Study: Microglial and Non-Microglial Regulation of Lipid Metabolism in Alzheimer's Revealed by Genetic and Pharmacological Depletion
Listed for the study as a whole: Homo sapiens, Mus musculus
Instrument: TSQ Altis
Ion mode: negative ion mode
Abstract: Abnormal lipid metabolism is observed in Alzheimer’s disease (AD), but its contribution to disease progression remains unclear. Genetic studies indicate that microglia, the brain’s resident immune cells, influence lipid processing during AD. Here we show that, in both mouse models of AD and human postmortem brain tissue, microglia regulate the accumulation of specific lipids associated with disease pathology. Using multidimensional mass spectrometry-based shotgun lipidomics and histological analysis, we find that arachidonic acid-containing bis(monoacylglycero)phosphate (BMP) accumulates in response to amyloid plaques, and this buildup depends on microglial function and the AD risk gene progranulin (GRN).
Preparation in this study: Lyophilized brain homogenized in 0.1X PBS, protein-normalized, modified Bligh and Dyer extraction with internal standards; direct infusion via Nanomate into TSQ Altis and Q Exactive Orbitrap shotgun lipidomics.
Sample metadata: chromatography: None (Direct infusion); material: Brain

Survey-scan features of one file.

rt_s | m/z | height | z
26 | 617.2 | 4.5e4 | -
26 | 692.1 | 4.2e4 | -
26 | 699.2 | 4.1e4 | -
26 | 673.0 | 4.0e4 | -
26 | 873.1 | 2.7e4 | -
26 | 989.3 | 2.7e4 | -
26 | 970.1 | 2.5e4 | -
27 | 687.4 | 1.2e6 | -
27 | 750.5 | 9.4e5 | -
27 | 756.5 | 1.7e5 | -
27 | 701.5 | 1.7e5 | -
27 | 745.5 | 1.5e5 | -
27 | 831.5 | 7.7e4 | -
27 | 867.5 | 6.6e4 | -
27 | 656.3 | 6.1e4 | -
27 | 705.4 | 5.6e4 | 1
27 | 853.0 | 5.4e4 | -
27 | 637.1 | 4.6e4 | -
27 | 652.1 | 4.3e4 | -
27 | 960.1 | 2.9e4 | -
27 | 963.1 | 2.4e4 | -
27 | 997.8 | 2.3e4 | -
28 | 766.5 | 2.0e6 | 1
28 | 774.5 | 1.4e6 | 1
28 | 772.5 | 4.6e5 | 1
28 | 742.5 | 2.7e5 | -
28 | 738.4 | 2.3e5 | 1
28 | 784.4 | 1.4e5 | -
28 | 819.5 | 1.3e5 | -
28 | 740.4 | 9.0e4 | -
28 | 658.3 | 8.3e4 | -
28 | 830.8 | 7.4e4 | -
28 | 673.8 | 5.7e4 | -
28 | 667.2 | 4.8e4 | -
28 | 647.1 | 4.2e4 | -
28 | 612.8 | 4.1e4 | -
28 | 966.7 | 3.8e4 | -
28 | 676.8 | 3.4e4 | -
28 | 994.5 | 3.1e4 | -
28 | 978.0 | 2.9e4 | -
28 | 946.7 | 2.8e4 | -
29 | 762.5 | 7.7e5 | -
29 | 748.5 | 5.2e5 | -
29 | 759.5 | 7.4e4 | -
29 | 603.1 | 6.5e4 | -
29 | 825.6 | 6.4e4 | -
29 | 616.7 | 6.2e4 | -
29 | 611.1 | 5.5e4 | -
29 | 706.2 | 4.1e4 | -
29 | 977.4 | 3.4e4 | -
29 | 829.1 | 3.4e4 | -
29 | 981.6 | 3.1e4 | -
29 | 993.0 | 2.2e4 | -
30 | 840.5 | 6.2e5 | 1
30 | 753.5 | 1.5e5 | -
30 | 755.5 | 9.5e4 | -
30 | 737.1 | 5.2e4 | -
30 | 609.4 | 4.7e4 | -
30 | 952.3 | 4.3e4 | -
30 | 643.1 | 4.3e4 | -
30 | 623.9 | 4.2e4 | -
30 | 664.7 | 4.1e4 | -
30 | 946.4 | 4.1e4 | -
30 | 666.2 | 4.0e4 | -
30 | 908.3 | 3.9e4 | -
30 | 671.6 | 3.6e4 | -
30 | 987.4 | 3.5e4 | -
30 | 963.7 | 2.9e4 | -
30 | 652.6 | 2.7e4 | -
30 | 728.5 | 5.0e5 | -
30 | 700.5 | 3.1e5 | -
30 | 727.5 | 2.4e5 | -
30 | 797.5 | 2.3e5 | -
30 | 783.5 | 1.6e5 | -
30 | 718.5 | 1.5e5 | -
30 | 807.5 | 1.4e5 | -
30 | 717.4 | 9.8e4 | -
30 | 675.7 | 6.8e4 | -
30 | 785.8 | 6.0e4 | -
30 | 943.7 | 3.2e4 | -
30 | 667.6 | 2.7e4 | -
30 | 999.0 | 2.0e4 | -
31 | 830.5 | 1.2e5 | -
31 | 735.2 | 7.0e4 | -
31 | 610.3 | 5.2e4 | -
31 | 945.3 | 3.4e4 | -
31 | 665.6 | 3.2e4 | -
31 | 639.6 | 2.6e4 | -
32 | 804.1 | 6.4e4 | -
32 | 606.0 | 5.5e4 | -
32 | 619.6 | 5.3e4 | -
32 | 618.0 | 4.9e4 | -
32 | 650.1 | 4.5e4 | -
32 | 647.5 | 4.0e4 | -
32 | 974.8 | 2.8e4 | -
32 | 614.7 | 2.6e4 | -
33 | 694.4 | 7.1e4 | -
33 | 887.7 | 6.0e4 | -
33 | 619.1 | 5.3e4 | -
33 | 649.6 | 5.2e4 | -
33 | 635.7 | 4.2e4 | -
33 | 975.7 | 4.0e4 | -
33 | 970.6 | 3.9e4 | -
33 | 937.8 | 1.9e4 | -
34 | 800.5 | 7.9e4 | -
34 | 734.5 | 6.0e4 | -
34 | 641.1 | 5.9e4 | -
34 | 828.4 | 5.4e4 | -
34 | 669.3 | 4.8e4 | -
34 | 663.9 | 4.4e4 | -
34 | 697.6 | 3.6e4 | -
34 | 960.5 | 3.4e4 | -
34 | 992.0 | 2.4e4 | -
34 | 987.8 | 2.3e4 | -
34 | 984.0 | 2.2e4 | -
34 | 749.5 | 2.7e5 | -
34 | 752.5 | 2.1e5 | -
34 | 615.3 | 4.8e4 | -
34 | 652.1 | 4.3e4 | -
34 | 944.5 | 3.8e4 | -
34 | 654.0 | 3.6e4 | -
34 | 696.8 | 3.3e4 | -
34 | 932.3 | 3.2e4 | -
34 | 994.2 | 2.4e4 | -
35 | 764.5 | 3.9e5 | -
35 | 601.5 | 1.0e5 | -
35 | 676.0 | 7.0e4 | -
35 | 918.5 | 6.5e4 | -
35 | 698.4 | 6.0e4 | -
35 | 627.3 | 5.7e4 | -
35 | 894.4 | 4.9e4 | -
35 | 644.5 | 4.8e4 | -
35 | 819.9 | 4.5e4 | -
35 | 703.9 | 4.2e4 | -
35 | 905.6 | 4.0e4 | -
35 | 915.4 | 4.0e4 | -
35 | 712.7 | 3.8e4 | -
35 | 697.3 | 3.8e4 | -
35 | 621.9 | 3.5e4 | -
35 | 645.8 | 3.3e4 | -
35 | 978.9 | 2.9e4 | -
36 | 825.4 | 6.3e4 | -
36 | 737.5 | 6.3e4 | -
36 | 986.9 | 6.1e4 | -
36 | 620.8 | 4.3e4 | -
36 | 633.3 | 3.9e4 | -
36 | 632.4 | 3.9e4 | -
37 | 719.3 | 8.0e4 | -
37 | 606.9 | 6.1e4 | -
37 | 827.0 | 5.3e4 | -
37 | 715.6 | 4.7e4 | -
37 | 651.2 | 4.2e4 | -
37 | 947.4 | 3.9e4 | -
37 | 950.2 | 3.6e4 | -
37 | 938.6 | 3.3e4 | -
37 | 992.7 | 2.9e4 | -
37 | 903.9 | 2.5e4 | -
38 | 746.5 | 9.0e5 | -
38 | 754.5 | 2.1e5 | -
38 | 723.5 | 1.4e5 | -
38 | 743.5 | 1.3e5 | -
38 | 811.4 | 1.0e5 | -
38 | 868.6 | 9.1e4 | -
38 | 876.4 | 8.6e4 | -
38 | 760.0 | 7.7e4 | -
38 | 891.3 | 4.8e4 | -
38 | 940.0 | 4.8e4 | -
38 | 856.0 | 4.8e4 | -
38 | 914.2 | 4.5e4 | -
38 | 650.4 | 4.3e4 | -
38 | 972.2 | 3.9e4 | -
38 | 909.2 | 3.9e4 | -
38 | 634.9 | 3.6e4 | -
38 | 638.2 | 3.3e4 | -
38 | 984.8 | 3.0e4 | -
38 | 982.2 | 2.8e4 | -
38 | 751.5 | 3.5e5 | -
38 | 789.5 | 1.4e5 | -
38 | 805.5 | 8.9e4 | -
38 | 705.5 | 5.4e4 | -
38 | 934.4 | 5.2e4 | -
38 | 692.3 | 4.9e4 | -
38 | 713.2 | 4.4e4 | -
38 | 622.1 | 4.3e4 | -
38 | 634.0 | 4.3e4 | -
38 | 669.9 | 3.4e4 | -
38 | 661.9 | 3.1e4 | -
38 | 971.3 | 3.0e4 | -
38 | 993.2 | 2.4e4 | -
39 | 682.3 | 5.7e4 | -
39 | 605.2 | 5.1e4 | -
39 | 713.3 | 4.5e4 | -
39 | 961.5 | 3.1e4 | -
39 | 946.1 | 2.7e4 | -
40 | 744.5 | 3.3e5 | -
40 | 833.5 | 2.5e5 | -
40 | 670.3 | 4.3e4 | -
40 | 626.8 | 4.1e4 | -
40 | 639.2 | 3.8e4 | -
40 | 875.9 | 2.7e4 | -
40 | 977.9 | 2.5e4 | -
40 | 899.0 | 2.4e4 | -
41 | 864.6 | 2.4e5 | -
41 | 658.5 | 6.9e4 | -
41 | 620.3 | 6.1e4 | -
41 | 902.5 | 6.1e4 | -
41 | 655.4 | 6.0e4 | -
41 | 617.3 | 4.3e4 | -
41 | 938.3 | 3.9e4 | -
41 | 960.8 | 3.9e4 | -
41 | 676.7 | 3.7e4 | -
41 | 988.0 | 3.5e4 | -
41 | 966.4 | 3.1e4 | -
41 | 996.9 | 2.3e4 | 1
42 | 778.5 | 5.7e5 | 1
42 | 776.5 | 4.6e5 | -
42 | 702.5 | 1.1e5 | -
42 | 735.5 | 6.1e4 | -
42 | 645.3 | 5.9e4 | -
42 | 660.3 | 5.7e4 | -
42 | 990.5 | 5.2e4 | 1
42 | 642.2 | 4.9e4 | -
42 | 969.4 | 4.6e4 | -
42 | 974.5 | 3.4e4 | -
42 | 999.4 | 2.7e4 | -
42 | 659.4 | 8.1e4 | -
42 | 715.2 | 6.8e4 | -
42 | 657.3 | 5.7e4 | -
42 | 661.4 | 4.4e4 | -
42 | 608.4 | 4.3e4 | -
42 | 928.7 | 4.1e4 | 1
42 | 941.5 | 3.5e4 | -
42 | 655.8 | 3.2e4 | -
42 | 973.4 | 3.1e4 | -
43 | 712.2 | 6.1e4 | -
43 | 914.5 | 4.7e4 | -
43 | 714.0 | 4.6e4 | -
43 | 705.9 | 3.7e4 | -
43 | 959.7 | 3.7e4 | -
43 | 979.9 | 2.8e4 | -
44 | 785.5 | 7.4e4 | -
44 | 803.4 | 6.0e4 | -
44 | 643.2 | 5.9e4 | -
44 | 647.2 | 5.9e4 | -
44 | 801.4 | 5.8e4 | -
44 | 612.2 | 4.4e4 | -
44 | 905.9 | 4.1e4 | -
44 | 956.5 | 3.2e4 | 1
44 | 939.5 | 3.0e4 | -
44 | 977.5 | 2.8e4 | -
45 | 906.6 | 7.2e4 | -
45 | 715.4 | 5.1e4 | -
45 | 654.9 | 4.1e4 | -
45 | 620.0 | 4.1e4 | -
45 | 664.1 | 3.7e4 | -
45 | 923.2 | 3.6e4 | -
46 | 654.4 | 7.5e4 | -
46 | 673.3 | 6.9e4 | -
46 | 883.2 | 6.3e4 | -
46 | 697.6 | 4.4e4 | -
46 | 649.2 | 4.3e4 | -
46 | 616.8 | 3.8e4 | -
46 | 980.6 | 3.4e4 | -
46 | 829.3 | 3.3e4 | -
46 | 994.7 | 3.2e4 | -
46 | 622.6 | 2.9e4 | -
46 | 997.7 | 2.3e4 | -
47 | 733.3 | 8.4e4 | -
47 | 887.5 | 7.1e4 | -
47 | 674.9 | 5.6e4 | -
47 | 609.0 | 5.2e4 | -
47 | 911.2 | 4.7e4 | -
47 | 608.1 | 4.4e4 | -
47 | 667.7 | 4.2e4 | -
47 | 909.5 | 4.1e4 | -
47 | 899.5 | 3.6e4 | -
47 | 970.3 | 3.0e4 | -
47 | 974.9 | 2.9e4 | -
47 | 615.7 | 2.9e4 | -
47 | 971.7 | 2.7e4 | -
47 | 949.0 | 2.6e4 | -
47 | 963.8 | 2.2e4 | -
47 | 716.5 | 2.4e5 | 1
47 | 631.4 | 6.5e4 | -
47 | 619.2 | 6.4e4 | -
47 | 628.4 | 5.6e4 | -
47 | 741.8 | 5.4e4 | -
47 | 855.1 | 4.7e4 | -
47 | 636.2 | 4.6e4 | -
47 | 713.6 | 4.3e4 | -
47 | 935.5 | 4.2e4 | -
47 | 904.9 | 3.7e4 | -
47 | 931.1 | 3.5e4 | -
47 | 964.3 | 3.1e4 | -
47 | 932.5 | 3.1e4 | -
47 | 657.8 | 3.1e4 | -
47 | 916.0 | 3.0e4 | -
47 | 977.0 | 2.9e4 | -
47 | 984.4 | 2.9e4 | -
47 | 979.4 | 2.6e4 | -
48 | 804.5 | 1.3e5 | -
48 | 799.5 | 1.3e5 | -
48 | 828.4 | 8.7e4 | -
48 | 672.1 | 6.2e4 | -
48 | 633.2 | 5.3e4 | -
48 | 648.1 | 5.3e4 | -
48 | 656.2 | 4.8e4 | -
48 | 646.3 | 4.8e4 | -
48 | 607.1 | 4.8e4 | -
48 | 681.8 | 4.3e4 | -
48 | 968.4 | 4.1e4 | -
48 | 978.9 | 3.5e4 | -
48 | 993.6 | 2.6e4 | -
49 | 724.4 | 1.3e5 | 1
49 | 721.4 | 1.1e5 | -
49 | 613.2 | 6.9e4 | -
49 | 706.4 | 6.7e4 | -
49 | 737.5 | 6.3e4 | -
49 | 736.4 | 5.7e4 | -
49 | 980.3 | 3.8e4 | -
49 | 929.4 | 3.0e4 | -
49 | 917.8 | 2.3e4 | -
50 | 758.4 | 1.2e5 | -
50 | 802.5 | 8.3e4 | -
50 | 761.4 | 7.4e4 | -
50 | 900.4 | 4.9e4 | -
50 | 949.9 | 4.2e4 | -
50 | 665.2 | 4.0e4 | -
50 | 880.1 | 3.2e4 | -
50 | 954.2 | 2.7e4 | -
51 | 669.5 | 5.3e4 | -
51 | 610.8 | 5.3e4 | -
51 | 966.8 | 4.3e4 | -
51 | 633.6 | 3.3e4 | -
51 | 983.1 | 3.1e4 | -
51 | 899.1 | 3.0e4 | -
51 | 989.4 | 2.4e4 | -
51 | 981.8 | 2.4e4 | -
51 | 935.2 | 2.0e4 | -
51 | 780.5 | 1.5e5 | -
51 | 843.5 | 7.3e4 | -
51 | 629.8 | 6.7e4 | -
51 | 913.5 | 5.6e4 | -
51 | 869.5 | 5.4e4 | -
51 | 698.0 | 3.9e4 | -
51 | 921.0 | 3.1e4 | -
51 | 994.2 | 2.5e4 | -
52 | 824.5 | 1.4e5 | -
52 | 734.4 | 6.4e4 | -
52 | 871.6 | 4.9e4 | -
52 | 656.6 | 4.6e4 | -
52 | 873.6 | 4.6e4 | -
52 | 638.5 | 4.2e4 | -
52 | 959.0 | 3.7e4 | -
52 | 942.6 | 3.6e4 | -
52 | 924.9 | 3.2e4 | -
52 | 661.6 | 3.2e4 | -
52 | 962.7 | 2.9e4 | -
52 | 988.6 | 2.4e4 | -
53 | 822.5 | 2.0e5 | -
53 | 675.8 | 6.5e4 | -
53 | 706.0 | 6.3e4 | -
53 | 604.3 | 6.3e4 | -
53 | 703.4 | 5.8e4 | -
53 | 623.2 | 5.6e4 | -
53 | 907.5 | 5.0e4 | -
53 | 653.1 | 4.8e4 | 1
53 | 829.6 | 4.6e4 | -
53 | 632.1 | 4.4e4 | -
53 | 624.2 | 4.4e4 | -
53 | 626.2 | 4.3e4 | -
53 | 970.7 | 4.1e4 | -
53 | 635.3 | 3.9e4 | -
53 | 901.1 | 3.6e4 | -
53 | 960.4 | 3.3e4 | -
53 | 946.5 | 3.2e4 | -
53 | 894.3 | 3.1e4 | -
53 | 990.7 | 2.5e4 | -
53 | 981.3 | 2.1e4 | -
53 | 999.0 | 2.0e4 | -
54 | 826.5 | 1.3e5 | 1
54 | 758.6 | 1.0e5 | -
54 | 741.4 | 6.5e4 | -
54 | 695.3 | 6.0e4 | -
54 | 627.4 | 4.9e4 | -
54 | 671.2 | 4.8e4 | -
54 | 625.6 | 3.8e4 | -
54 | 643.7 | 3.8e4 | -
54 | 897.5 | 3.2e4 | -
54 | 949.5 | 3.1e4 | -
54 | 980.8 | 2.0e4 | -
55 | 821.5 | 1.4e5 | -
55 | 804.6 | 8.8e4 | -
55 | 787.5 | 8.5e4 | -
55 | 705.3 | 7.5e4 | -
55 | 699.3 | 6.7e4 | -
55 | 813.6 | 5.3e4 | -
55 | 926.1 | 4.7e4 | -
55 | 622.4 | 4.4e4 | -
55 | 668.5 | 4.1e4 | -
